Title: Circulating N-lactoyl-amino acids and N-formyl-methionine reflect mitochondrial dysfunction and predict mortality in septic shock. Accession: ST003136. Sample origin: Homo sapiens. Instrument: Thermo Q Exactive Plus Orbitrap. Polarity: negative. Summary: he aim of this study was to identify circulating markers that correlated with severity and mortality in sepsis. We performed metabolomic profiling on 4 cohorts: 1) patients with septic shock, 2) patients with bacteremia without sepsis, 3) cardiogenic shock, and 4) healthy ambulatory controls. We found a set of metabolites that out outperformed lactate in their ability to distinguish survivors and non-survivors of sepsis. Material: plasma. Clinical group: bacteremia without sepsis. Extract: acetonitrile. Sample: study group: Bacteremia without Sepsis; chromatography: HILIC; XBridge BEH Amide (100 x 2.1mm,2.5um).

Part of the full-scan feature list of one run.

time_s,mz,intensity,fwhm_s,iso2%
489,104.036,5.0e4,92,-
490,341.192,1.7e5,11,-
490,293.176,1.6e5,299,-
490,325.162,1.1e5,15,-
490,313.090,9.6e4,14,-
490,423.196,5.2e4,11,-
490,118.051,4.6e4,36,-
490,361.111,4.0e4,15,-
491,319.064,7.0e5,16,-
491,185.091,2.2e5,18,-
491,313.186,1.8e5,14,-
491,267.094,1.1e5,15,-
491,230.076,1.1e5,15,-
491,265.057,9.9e4,18,-
491,320.063,6.7e4,15,-
491,309.105,5.1e4,18,-
491,321.060,4.8e4,15,-
491,349.097,4.1e4,19,-
491,105.020,3.9e4,111,-
491,197.093,3.8e4,30,-
491,333.080,3.8e4,10,-
491,127.051,3.6e4,110,-
491,241.087,2.8e4,16,-
493,146.966,1.2e5,75,-
493,145.103,8.5e4,12,-
493,331.100,4.2e4,15,-
493,145.042,4.0e4,7,-
493,243.076,2.9e4,16,-
493,397.043,2.9e4,62,-
493,95.981,2.8e4,33,-
494,229.081,6.0e4,18,-
494,247.167,5.9e4,11,-
494,203.057,4.5e4,18,-
494,294.179,3.5e4,41,-
494,333.066,2.7e4,18,-
495,227.102,3.1e5,25,-
495,347.060,3.4e4,21,-
495,391.108,3.3e4,16,-
495,115.921,3.0e4,19,-
504,161.093,3.5e4,25,-
515,173.130,8.9e4,12,-
517,410.988,3.3e4,48,-
522,278.001,5.0e4,246,-
526,311.169,3.1e4,23,-
530,465.991,5.1e4,63,-
530,590.005,3.9e4,67,-
532,344.202,2.7e4,17,-
534,116.929,7.3e5,114,-
535,343.784,3.3e4,29,-
537,463.954,8.1e4,73,-
537,343.978,5.9e4,51,-
537,300.005,4.1e4,51,-
537,543.968,4.0e4,78,-
537,427.001,2.8e4,51,-
538,315.049,2.9e4,10,-
539,343.004,7.8e4,56,-
539,688.997,3.4e4,46,-
541,191.011,6.0e4,25,-
541,112.012,3.0e4,71,-
543,190.036,1.4e5,81,-
545,346.000,2.1e5,55,-
545,508.001,8.8e4,67,-
545,273.891,5.3e4,65,-
546,111.009,5.3e5,81,-
546,191.012,6.0e4,16,-
547,342.000,6.6e5,56,-
547,343.974,7.3e4,56,-
547,294.994,6.1e4,53,-
547,344.208,3.2e4,8,-
548,710.979,4.1e4,44,-
550,425.998,1.8e5,67,-
550,200.986,1.3e5,114,-
551,461.965,6.6e4,71,-
551,523.975,2.7e4,60,-
552,205.035,4.1e4,63,-
554,191.013,5.6e4,27,-
554,255.881,3.4e4,73,-
555,343.783,3.2e4,14,-
556,191.107,3.9e4,25,-
558,191.029,5.9e4,74,-
558,106.059,3.1e4,486,-
559,485.936,4.8e4,60,-
559,190.933,3.6e4,25,-
560,191.011,5.6e4,48,-
560,132.946,3.1e4,338,-
561,91.030,1.9e5,111,-
561,209.030,3.5e4,82,-
563,160.991,2.7e4,507,-
572,311.169,3.0e4,24,-
592,118.952,3.2e4,218,-
593,171.066,3.9e4,132,-
597,191.013,2.9e4,16,-
605,411.043,2.7e4,282,-
609,200.955,3.4e4,258,-
614,145.051,3.3e4,326,-
615,165.019,1.8e5,103,-
617,364.961,6.5e4,262,-
633,360.935,3.1e4,221,-
634,91.030,1.4e5,7,-
635,191.017,5.8e4,11,-
643,118.918,3.8e4,244,-
648,247.990,6.0e4,220,-
651,122.025,9.0e4,16,-
660,282.958,1.4e5,278,-
660,298.932,7.1e4,259,-
663,91.030,1.4e5,24,-
664,380.935,3.8e4,210,-
667,122.025,8.6e4,26,-
671,191.011,3.0e4,36,-
674,260.976,1.6e5,282,-
676,77.016,4.0e4,476,-
679,178.973,4.1e5,287,-
682,91.030,1.3e5,11,-
682,194.947,5.7e4,223,-
688,313.931,1.0e5,414,-
688,256.950,4.3e4,230,-
688,278.932,4.2e4,218,-
691,91.030,1.2e5,5,-
701,78.959,3.7e5,341,-
703,91.030,1.2e5,12,-
704,216.929,6.8e4,223,-
708,174.947,2.4e5,297,-
711,91.030,1.1e5,11,-
726,91.030,1.1e5,13,-
734,191.011,3.9e4,82,-
745,91.030,1.1e5,21,-
750,246.950,3.9e4,144,-
752,191.012,4.6e4,41,-
752,294.994,2.9e4,114,-
754,91.030,1.1e5,19,-
758,191.027,3.5e4,102,-
762,191.012,3.9e4,60,-
764,191.013,3.6e4,11,-
774,91.030,9.7e4,8,-
774,176.936,3.0e4,192,-
781,91.030,1.0e5,5,-
783,173.958,4.2e5,292,-
790,91.030,9.8e4,12,-
797,194.902,5.6e4,8,-
798,116.972,3.3e4,16,-
803,143.916,1.6e5,126,-
806,116.972,3.3e4,13,-
807,91.030,1.1e5,24,-
807,177.903,2.7e4,79,-
808,92.975,2.8e4,446,-
810,255.881,5.7e4,96,-
811,99.926,7.5e4,119,-
812,173.958,4.7e5,33,-
812,351.870,3.0e4,55,-
812,191.013,2.8e4,36,-
815,196.910,5.6e4,74,-
815,234.914,4.9e4,54,-
816,273.891,1.4e5,92,-
816,252.925,8.0e4,67,-
816,195.914,2.9e4,63,-
823,117.929,3.2e5,88,-
823,270.889,3.7e4,71,-
824,351.859,3.0e4,82,-
824,194.915,2.9e4,36,-
827,91.030,1.1e5,17,-
827,116.973,3.5e4,13,-
828,195.906,7.0e5,79,-
828,272.884,6.8e5,82,-
828,273.883,1.4e5,82,-
828,274.881,6.7e4,81,-
834,284.920,4.8e4,73,-
835,114.934,1.4e5,81,-
835,197.903,2.8e4,82,-
836,196.904,1.8e5,71,-
836,293.945,3.1e4,142,-
836,194.897,2.9e4,34,-
837,118.927,7.8e4,83,-
837,428.838,2.7e4,59,-
839,192.911,2.3e5,81,-
839,350.861,1.3e5,77,-
839,214.969,2.8e4,148,-
840,116.972,3.8e4,12,-
843,234.976,7.2e4,120,-
843,370.869,6.7e4,112,16
843,132.020,5.9e4,516,-
844,232.925,7.3e5,204,-
844,232.979,6.6e5,224,-
844,173.958,5.7e5,33,-
844,292.946,2.1e5,194,-
844,233.924,1.1e5,169,-
844,305.927,2.9e4,71,-
845,199.007,1.1e5,160,-
845,233.978,6.6e4,211,-
847,90.010,1.3e5,49,-
847,364.889,4.6e4,101,47
848,293.176,4.1e5,11,-
848,248.973,1.5e5,17,-
848,467.141,5.4e4,11,-
849,91.030,2.2e5,16,-
849,87.020,1.1e5,476,-
851,244.961,1.1e5,121,-
852,199.171,7.1e4,9,-
853,304.928,1.2e5,97,-
853,220.971,1.2e5,109,-
853,265.148,1.1e5,7,-
